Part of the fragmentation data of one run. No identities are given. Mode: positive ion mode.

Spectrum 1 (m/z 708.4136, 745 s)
141.0559/4
159.1600/4
173.0051/3
267.1895/5
272.2493/4
366.3943/3
405.3546/3
448.2654/6
464.3480/4
493.3102/5
533.5072/4
610.5189/8
613.6007/4
621.3962/100
622.3965/22
637.6187/6
648.3802/4
655.4627/7
663.4463/3
672.6314/4
690.5665/13
700.0267/6

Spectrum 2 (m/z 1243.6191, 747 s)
433.1048/2
434.4286/2
455.1647/2
509.3650/2
510.1998/4
511.2497/2
566.2831/3
567.5740/2
621.3585/70
622.4221/100
623.3511/59
669.2961/2
813.7011/2
907.8582/2
943.0493/2
1129.8907/2
1133.5944/3
1158.4789/3
1184.1384/2
1187.5372/3
1199.7933/2
1226.9897/2

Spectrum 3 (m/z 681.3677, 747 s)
184.0256/2
251.0954/3
262.2526/5
423.3697/5
495.4685/3
500.6547/5
518.6882/5
549.2452/5
550.7521/3
560.3204/3
566.3656/4
579.3350/4
593.8046/3
621.3139/36
622.3947/100
625.4677/6
637.6732/4
639.4596/22
650.8060/3
662.8011/4
663.4920/7
664.8241/4

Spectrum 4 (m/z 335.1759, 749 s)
192.9841/2
195.1370/2
197.2430/3
205.0765/4
213.2622/8
215.1219/8
223.0848/26
231.2043/2
243.2129/48
249.1855/2
253.2582/2
255.2841/1
265.2264/1
269.2809/2
271.2105/39
277.1328/8
279.1287/100
281.2356/7
283.2909/4
295.2390/3
305.2904/3
317.2971/5

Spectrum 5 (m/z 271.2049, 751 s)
97.1011/2
111.1521/1
121.1204/11
123.0269/1
151.1982/2
159.0650/45
187.2166/2
197.0978/3
201.2361/2
211.1104/2
213.1800/6
215.1266/100
225.0952/5
229.1691/1
248.0293/1
253.2099/7
254.2311/2

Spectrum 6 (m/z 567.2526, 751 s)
215.2061/3
216.1617/2
217.1918/1
242.1782/3
271.2669/4
272.2125/7
273.2941/4
279.1035/2
280.1857/3
281.2154/2
335.2610/6
336.2270/8
337.2146/9
377.2043/2
378.2233/1
454.1384/4
455.1992/5
509.2793/8
510.2383/48
511.2041/100
548.4812/2
549.4214/2

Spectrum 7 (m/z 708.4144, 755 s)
184.1304/32
215.0524/18
291.9114/14
364.2292/22
378.2949/25
503.5726/13
519.4312/14
524.2943/13
534.2676/13
548.4357/16
564.3455/28
577.4988/24
578.4055/45
594.3554/14
620.4827/13
621.3965/60
622.4452/28
645.5378/16
650.4918/41
655.4631/13
690.5428/100
691.5368/67

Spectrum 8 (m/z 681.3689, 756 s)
184.0977/27
185.2122/22
262.2916/52
323.2869/22
367.2701/27
437.2708/37
500.5672/44
501.6033/50
518.5789/20
551.4591/70
567.5505/23
593.4547/24
607.5819/22
620.7823/37
621.5021/77
622.3328/90
637.1962/20
639.5095/23
662.6396/42
663.4903/100
664.5201/26
672.9568/26

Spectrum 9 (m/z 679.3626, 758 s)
184.0982/100
185.1670/8
305.2121/5
353.4150/7
429.3792/5
433.3892/8
491.2948/6
493.2352/6
495.3838/7
514.3953/5
525.4070/5
549.2449/16
563.4097/5
605.4891/10
607.2042/5
619.5057/13
621.5010/15
623.5369/5
635.7447/8
660.7769/14
661.5302/46
662.6792/31

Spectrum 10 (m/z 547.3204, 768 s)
123.1137/5
237.1534/6
289.1282/4
291.2183/6
311.3249/13
343.1310/5
359.0351/6
377.2113/4
417.2540/23
443.4359/5
447.3558/4
459.3438/10
473.3724/8
485.5026/5
487.3910/16
489.3883/12
503.5399/5
511.3943/9
512.3750/8
515.4683/5
529.2812/100
530.3717/48

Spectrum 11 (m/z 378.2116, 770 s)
101.1323/20
111.1225/20
115.1166/45
123.1033/38
125.1422/9
137.1121/16
139.1782/19
141.1038/18
142.0826/22
153.1769/8
155.0683/9
157.1305/51
171.2192/9
191.0788/8
231.1042/9
248.1723/33
262.0664/9
320.3567/9
343.2762/14
359.3373/8
360.3956/100
361.3032/43

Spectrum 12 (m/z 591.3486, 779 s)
273.2338/7
289.2591/7
309.2329/7
346.9357/7
403.2924/6
461.2725/31
477.2968/6
491.3644/7
503.4261/13
515.3502/7
517.5198/6
529.5704/8
530.6743/10
531.5447/27
533.3566/18
545.5406/6
547.4196/7
555.2924/17
556.3456/11
572.5433/14
573.4806/100
574.4747/61

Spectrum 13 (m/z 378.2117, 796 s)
97.0754/53
99.0493/62
101.0917/33
109.0811/28
111.0836/23
113.1239/46
115.0833/80
124.9505/14
139.1674/17
141.0114/55
142.1341/27
157.1120/68
171.1758/16
248.1357/64
311.2214/17
318.1802/41
320.3091/16
334.2460/10
336.2177/19
342.9783/16
360.2702/100
361.2050/76

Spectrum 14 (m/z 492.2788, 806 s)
111.1484/12
113.1204/18
115.0367/9
123.1203/22
125.0677/10
141.1204/11
157.0634/21
248.2213/10
270.2779/14
362.2297/48
403.4337/10
429.4471/12
432.3957/29
433.4164/9
434.4097/15
446.4756/10
456.5060/11
457.3125/30
473.4521/49
474.3767/100
475.2453/67
483.2818/12

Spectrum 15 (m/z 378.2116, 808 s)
97.0541/32
99.1170/62
101.0741/36
111.1046/18
113.1261/36
115.0442/44
123.1141/37
137.1529/14
141.0893/29
142.1503/19
157.1471/28
208.2235/10
231.2110/15
248.2240/43
277.2414/12
289.3010/13
318.2642/32
322.2815/10
342.2738/11
343.3187/19
360.3583/100
361.2855/52

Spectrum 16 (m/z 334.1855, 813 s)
97.1195/39
99.1118/9
101.0514/23
113.0894/16
115.1000/21
123.1521/16
125.1465/8
127.1432/9
131.1103/12
139.0749/7
149.1508/10
153.1808/7
157.2002/10
167.1444/24
171.1359/45
231.2812/6
234.1490/8
274.2274/13
276.2348/11
299.1721/21
316.2560/71
317.2000/100

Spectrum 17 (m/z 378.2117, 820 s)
97.0803/43
99.0598/41
101.0456/35
109.0668/11
111.0687/19
113.0983/28
123.0321/22
125.0172/13
137.0553/9
141.0744/29
151.1022/9
155.1860/10
157.0724/26
248.1656/28
289.2607/10
290.2632/10
292.3133/10
318.1829/20
331.2388/11
359.4069/23
360.3159/100
361.3164/51

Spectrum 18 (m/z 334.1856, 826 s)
99.1126/16
101.1134/30
109.1374/16
111.0860/14
113.1251/15
115.1256/22
123.1263/16
127.0936/9
131.1464/11
149.1155/13
155.1999/13
157.1043/21
167.0521/11
169.0826/16
171.1981/29
204.0872/12
274.2088/10
288.3073/13
299.1784/19
315.3559/8
316.2209/62
317.1819/100

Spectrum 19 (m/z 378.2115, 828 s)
101.1182/28
109.0692/11
111.0844/46
115.1387/59
123.1091/34
137.1084/13
139.1435/11
141.0326/66
142.1071/32
151.1914/16
155.0773/39
157.1619/42
231.2557/14
248.1956/54
301.1780/11
311.2615/12
318.1837/31
334.1417/10
343.2965/15
350.3040/18
360.3104/100
361.2089/93

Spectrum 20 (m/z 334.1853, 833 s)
97.0701/49
99.0409/17
109.1442/14
111.1420/19
113.1110/27
141.1331/10
149.1216/15
157.1992/15
167.1998/14
169.1518/27
171.1622/11
180.2252/7
204.1480/9
241.1981/12
270.2096/7
274.1939/18
288.3318/7
289.3063/7
299.3058/15
316.2680/41
317.1431/100
319.2467/7

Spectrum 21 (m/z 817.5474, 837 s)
219.2774/16
283.0328/13
387.2327/13
441.3190/13
459.5143/16
515.3683/24
517.2795/13
571.5880/15
573.3795/16
600.6505/14
629.3220/16
632.5775/14
687.5897/61
688.5911/14
713.4930/15
715.3039/13
729.4739/21
757.6149/41
758.6813/38
759.6184/23
799.6540/100
800.6841/16

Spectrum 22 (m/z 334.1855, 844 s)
97.0678/10
99.0960/22
109.1409/12
111.1486/9
115.0641/18
123.0414/6
141.1058/12
149.1049/14
153.0957/6
157.1163/11
167.1510/20
169.1527/25
171.0900/15
274.1588/8
276.2728/11
283.2156/11
285.0523/7
288.3181/10
289.3167/7
299.1654/24
316.1758/67
317.2553/100

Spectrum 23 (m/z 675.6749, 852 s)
95.9231/3
98.9449/3
100.9397/3
123.0412/5
181.0839/4
184.0734/100
185.0770/33
186.0775/7
325.1813/3
338.7029/3
582.3687/3
621.3904/3

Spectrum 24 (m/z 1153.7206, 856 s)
409.4181/28
577.3650/25
592.4748/23
647.5756/19
669.4999/23
697.4013/21
707.5934/20
723.3793/25
761.8143/20
797.5952/22
823.6889/25
846.1418/39
865.7029/33
895.5865/24
1011.7062/24
1023.7373/20
1065.7172/22
1109.7068/22
1117.6437/27
1124.7941/20
1135.5928/45
1153.7251/100

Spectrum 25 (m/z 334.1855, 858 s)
97.1003/26
101.1339/25
113.1519/28
115.0576/25
123.1453/11
125.1081/12
127.1151/7
138.1591/8
149.1467/23
155.1126/10
167.1052/11
171.1270/37
183.1035/9
204.1536/14
213.2231/9
267.2090/10
272.1508/11
274.1935/11
299.2546/16
306.2941/14
316.1936/87
317.2385/100

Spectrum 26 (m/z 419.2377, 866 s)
85.0824/18
123.1618/8
127.1015/53
148.9920/26
261.2770/11
275.0387/85
279.1585/4
289.1638/14
293.2370/17
305.2690/5
331.3025/8
359.2511/17
361.2624/9
363.2875/23
373.2885/7
375.3466/6
377.1725/5
383.4019/8
384.3424/5
400.4306/5
401.3167/100
402.3030/32

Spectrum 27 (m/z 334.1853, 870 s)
101.0782/17
111.1380/14
112.9886/27
123.1409/15
125.0986/8
141.1500/10
144.9981/7
149.0606/16
151.1887/6
157.0857/23
163.1665/7
167.0802/7
169.0388/14
171.2119/27
179.1336/7
215.2230/8
257.2323/6
274.2740/12
283.2171/6
299.1232/14
316.2513/53
317.2317/100

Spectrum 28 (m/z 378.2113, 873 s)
95.1229/19
97.1223/62
99.0766/81
101.1292/42
109.1333/18
111.1055/34
113.0845/46
115.0165/65
123.1588/24
125.0987/16
141.0399/52
157.1936/76
171.1422/17
231.0548/26
248.2028/41
279.7738/18
285.2596/15
290.2950/20
304.3087/18
343.2883/40
360.3917/100
361.1956/86

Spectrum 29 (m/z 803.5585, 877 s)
96.9695/5
100.9883/5
103.9209/5
104.8926/5
123.0421/8
176.9561/5
184.0735/100
185.0786/6
219.1743/81
220.1777/56
221.1825/12
224.0377/5
320.1750/6
339.9601/5
483.3369/5
535.3857/5
550.9058/5
679.7269/5
715.4312/23
716.4324/50

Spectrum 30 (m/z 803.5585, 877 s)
184.1077/2
203.1983/6
204.1834/6
219.1725/100
220.1909/84
221.1727/19
413.2827/2
506.2483/2
559.5338/2
561.4772/3
562.3384/3
615.4802/3
617.4286/3
618.4175/4
673.4061/6
715.5198/15
716.5018/10
729.3536/6
730.5566/13
784.6838/15
785.8309/36
786.6256/40

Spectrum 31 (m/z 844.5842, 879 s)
222.0674/25
283.0208/24
464.1462/18
481.2468/19
502.5413/100
505.0896/18
520.0422/17
520.6760/39
645.6939/20
664.6262/62
714.6417/36
724.6397/20
740.6226/23
759.1434/23
768.3998/21
783.8146/30
784.8076/27
785.6862/57
798.8185/25
809.0063/23
809.6512/28
826.7272/37

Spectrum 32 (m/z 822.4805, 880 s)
184.1261/5
386.1340/14
461.3328/4
482.2779/5
483.3166/7
494.2816/4
517.0091/4
518.3807/7
549.5829/9
551.6451/5
603.4387/6
604.4323/100
637.6492/5
692.5456/13
734.6198/6
735.5629/4
761.9562/6
762.6440/18
763.5798/22
766.5847/14
803.8416/5
804.6950/11

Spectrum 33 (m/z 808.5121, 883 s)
219.2707/1
241.2009/9
242.2124/4
370.2233/46
371.1874/33
372.2061/4
588.4755/43
589.4075/100
590.3660/19

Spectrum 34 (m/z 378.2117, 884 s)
99.0696/48
101.1291/25
113.0627/45
115.1502/28
123.1285/26
125.1452/15
137.1111/22
141.1483/31
142.0667/11
157.1279/46
159.0839/15
171.1416/11
205.2097/9
231.2004/13
248.2204/40
289.2781/10
318.1831/19
320.2673/9
327.3033/11
343.2282/22
360.3247/100
361.1944/65

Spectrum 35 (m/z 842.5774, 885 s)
254.1177/23
290.1031/32
335.1567/20
361.3669/20
463.5076/25
481.4880/18
486.3705/18
503.3638/46
547.5225/36
582.2088/17
662.5948/19
670.3428/21
702.7614/33
713.8428/25
723.8876/19
754.8188/41
755.4417/21
805.4354/24
807.0880/27
823.8743/20
824.9078/100
825.7833/30

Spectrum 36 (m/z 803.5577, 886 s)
93.1287/3
94.0148/2
149.9724/3
159.8777/3
184.0734/19
206.1370/3
219.1743/100
220.1777/70
221.1812/19
258.1494/3
443.7993/3
495.0846/3
519.0552/3
577.4275/3
685.1229/3
716.4338/15
780.5403/3

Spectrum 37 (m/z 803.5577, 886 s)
203.1552/7
204.1664/3
205.1616/1
219.1676/100
220.1401/74
221.1331/21
413.3118/1
504.1298/2
505.2748/2
506.2637/1
561.4029/3
562.3138/2
618.4358/2
673.5976/2
674.5590/2
715.4576/5
716.5684/3
729.5046/6
730.4797/10
784.8810/5
785.8106/20
786.5856/44

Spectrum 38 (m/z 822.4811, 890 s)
184.0999/6
386.2722/8
460.3317/6
548.4487/8
549.6292/24
551.6483/7
577.6268/7
604.4011/42
623.6349/8
637.6978/21
639.6570/8
692.5211/17
702.6155/15
735.6229/35
762.5920/20
763.6688/100
764.6271/7
766.6296/10
794.7236/10
803.8474/17
804.6733/21
805.6031/11

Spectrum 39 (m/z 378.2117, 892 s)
95.0510/13
97.1113/53
99.1070/80
101.0940/25
109.0966/20
113.1024/44
115.1536/47
123.0677/51
130.9925/15
137.1689/14
141.0728/32
151.1549/11
155.0912/13
157.1478/48
248.1898/27
318.2194/34
320.1700/11
343.3743/14
359.2549/25
360.3029/100
361.1720/91
363.2708/12

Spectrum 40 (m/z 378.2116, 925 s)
93.0539/10
99.0955/91
101.1116/54
109.1448/20
113.0858/50
115.0917/76
123.0862/32
127.1079/14
137.1250/19
141.0763/49
142.1151/18
157.0633/65
190.1367/13
231.2112/18
248.1704/46
327.2009/13
333.3548/13
342.3655/22
343.2768/37
350.3412/14
360.2423/100
361.2215/93

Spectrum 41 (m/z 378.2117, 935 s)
94.9371/16
97.0679/44
99.1001/61
101.0130/36
112.9898/36
115.0478/47
123.1035/30
137.1337/14
139.1122/10
141.1066/32
142.1367/21
157.1285/41
179.0834/13
231.2049/14
248.2655/20
318.2131/26
321.3132/10
342.4205/17
343.2719/18
360.3151/76
361.2566/100
369.6926/11

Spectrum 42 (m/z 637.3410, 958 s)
147.1169/1
225.0678/1
243.0188/1
255.0785/2
281.1306/4
293.1310/1
297.1261/1
311.1413/8
315.1358/1
337.1932/6
353.1885/2
355.2037/1
367.2040/15
375.1129/5
385.2144/4
417.1589/1
431.1752/37
449.1316/4
525.1771/1
581.2393/3
605.3165/1
637.3456/100

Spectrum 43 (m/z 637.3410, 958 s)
225.1190/1
255.1026/2
281.1282/3
297.0934/2
311.1386/5
315.1137/2
319.0555/3
337.2216/4
353.1846/5
355.2839/1
367.2027/13
371.2777/1
375.1085/44
385.2264/5
417.1251/4
431.1548/100
431.7906/3
449.1259/4
525.2229/2
581.2827/15
605.3217/2
619.4194/1

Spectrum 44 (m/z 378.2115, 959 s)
79.0828/7
99.0247/40
101.0764/24
109.1255/14
115.1345/51
123.1325/38
137.1702/15
139.0635/9
141.1541/38
142.1751/11
157.0987/45
231.1940/14
248.1714/29
304.3315/8
318.2792/11
327.1823/12
332.2783/8
343.2612/21
346.2236/8
360.3743/69
361.3022/100
363.3318/8

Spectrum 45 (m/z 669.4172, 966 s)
193.1009/15
293.2614/15
295.2655/15
308.2519/48
309.2310/58
351.3980/15
361.3940/16
362.3474/29
367.2600/29
397.2873/13
483.2011/18
495.4445/16
539.4429/53
571.6140/35
581.3530/29
593.4124/20
595.3834/15
609.4232/25
611.4689/100
650.7929/14
651.6277/89
652.6093/19

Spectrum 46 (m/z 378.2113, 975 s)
99.0642/50
101.0553/32
109.1487/12
111.1311/23
113.0439/30
115.1562/47
123.1048/13
131.0497/9
141.1555/25
153.1514/9
155.1639/11
157.0945/46
204.1906/9
248.1882/34
290.3226/16
295.1793/9
318.0492/13
327.1141/10
342.1776/14
359.3094/22
360.3167/100
361.3504/62

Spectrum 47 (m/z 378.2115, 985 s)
93.0983/12
99.1105/49
109.1322/13
111.0567/52
115.1412/38
123.1346/33
127.1493/10
139.1832/13
141.1786/26
151.1360/9
155.1371/15
157.1227/23
159.0674/12
248.2422/34
301.2629/9
315.3630/11
318.1713/13
332.3012/12
342.2574/10
343.2523/26
360.2670/100
361.2417/77

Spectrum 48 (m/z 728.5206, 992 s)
184.0508/69
522.5030/1
543.5214/3
544.5005/14
545.4659/6
667.5727/12
668.5258/100
669.4648/45
728.5240/4

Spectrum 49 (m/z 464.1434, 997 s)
107.8557/5
148.8185/6
149.0448/26
150.0448/6
151.0409/10
191.0150/5
341.0198/14
342.0172/18
343.0155/90
359.0294/11
360.0287/13
361.0260/100
405.0859/5
431.0858/33

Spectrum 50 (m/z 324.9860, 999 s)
102.1265/5
123.0985/17
137.0599/8
151.0837/5
165.1042/8
181.1661/7
183.0650/10
197.1676/6
209.0924/6
237.2737/20
239.2494/4
249.9903/5
264.2465/7
265.1909/16
267.1758/11
279.2810/16
283.2378/7
289.2841/8
293.2041/9
297.2792/5
306.2541/10
307.2384/100

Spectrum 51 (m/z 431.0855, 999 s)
341.0414/22
342.0780/31
343.0733/100
359.0445/5
360.0017/4
361.0145/21

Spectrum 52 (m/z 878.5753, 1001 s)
356.2199/13
419.0556/12
476.3671/12
576.5828/13
579.5489/11
606.1764/16
647.4835/19
690.1939/12
695.5439/24
734.0034/12
748.4880/22
791.5074/70
792.4543/21
802.7967/13
818.6301/43
819.6294/100
843.1818/20
846.7504/13
859.7074/13
860.7322/35
861.7559/44
870.1505/12

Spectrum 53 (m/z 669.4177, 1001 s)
95.0853/7
120.9657/11
123.0414/7
206.7802/4
208.1208/4
237.2235/5
283.2660/6
309.9741/5
333.2601/5
391.9270/4
418.2253/4
449.0048/6
476.4637/5
499.2397/100
500.2432/34
549.4848/24
550.4922/9
555.3030/68
556.3050/26
571.4690/19
611.3599/14
612.3629/8

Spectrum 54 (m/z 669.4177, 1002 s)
237.1790/4
283.3242/4
309.2608/3
367.3002/3
409.3137/4
425.2715/4
465.3336/3
467.4201/3
483.4330/3
523.5229/3
539.4461/8
544.6194/8
545.5712/7
549.5375/13
571.5989/100
572.6874/4
581.4930/3
593.4252/5
609.3317/9
611.4354/95
651.5461/15
652.5452/4

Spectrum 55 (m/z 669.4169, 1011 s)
195.1242/9
283.2643/7
347.3389/6
425.3029/8
439.1317/6
469.4222/8
475.3080/8
496.5439/10
522.4755/6
523.5652/18
539.5005/6
543.4548/8
544.5829/45
545.5974/25
546.4594/6
549.4608/9
571.4694/100
593.3264/6
609.5381/12
611.5606/57
651.5841/21
652.7611/7

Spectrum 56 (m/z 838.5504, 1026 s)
651.6121/11
652.7762/20
653.5920/100
740.6711/1

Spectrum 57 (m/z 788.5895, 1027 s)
367.1757/5
368.2227/4
503.1486/2
504.2239/2
601.5342/9
602.6091/14
603.5778/76
651.6792/1
729.9748/5
730.6083/100
731.5971/1
744.6781/2
745.5334/1

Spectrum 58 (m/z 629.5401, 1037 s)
157.0903/1
171.1254/1
203.1719/4
204.2414/3
269.2617/6
270.2410/6
271.2678/1
287.2617/1
288.2421/1
339.4093/1
340.6568/4
341.3740/83
342.3259/100
343.2823/17
344.2453/2
395.3125/1
396.3054/2

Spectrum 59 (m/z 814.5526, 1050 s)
112.9165/4
144.1114/4
184.0736/16
203.1791/8
204.1810/5
228.9855/4
260.0528/7
292.9211/4
341.3051/37
342.3086/39
343.3123/23
520.3688/4
532.5300/4
547.2802/5
569.9235/4
627.5318/11
628.5360/22
629.5414/100
631.4713/13
666.1709/4
715.5682/12
716.5745/14

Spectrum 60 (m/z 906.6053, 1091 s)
255.0590/29
287.0275/93
355.1696/24
429.2233/67
504.6155/22
514.4622/38
602.6902/25
604.6208/23
629.6749/29
718.6201/29
724.6676/20
776.9174/35
783.1514/35
818.7286/42
846.8010/100
847.6541/43
848.7829/36
871.7128/61
874.7703/27
887.8336/27
888.7526/87
889.8312/53

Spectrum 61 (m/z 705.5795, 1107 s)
124.9999/1
184.0733/100
185.0769/28
186.0778/10

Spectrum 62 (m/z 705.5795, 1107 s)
184.1040/100
185.0841/30
186.1231/9
686.6132/2
687.6237/16

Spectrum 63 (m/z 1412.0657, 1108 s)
703.7151/7
704.7012/13
705.9100/15
706.6603/100
707.6207/15
708.6417/10
709.6353/2
719.9689/1
720.6804/14
721.7131/2
722.6975/1
791.7393/1
889.7135/16
890.7709/20
891.7633/18
892.8540/3
1353.2549/2

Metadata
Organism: Homo sapiens
Acquired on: LTQ Orbitrap Velos
Study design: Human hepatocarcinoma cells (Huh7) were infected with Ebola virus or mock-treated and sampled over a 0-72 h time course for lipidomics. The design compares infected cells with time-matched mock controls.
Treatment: Ebola virus infection
Method: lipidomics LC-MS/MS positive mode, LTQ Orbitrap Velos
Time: 48 h
Material: hepatocarcinoma cell line cells
Extract: chloroform/methanol lipid phase (MPLEx)
Study: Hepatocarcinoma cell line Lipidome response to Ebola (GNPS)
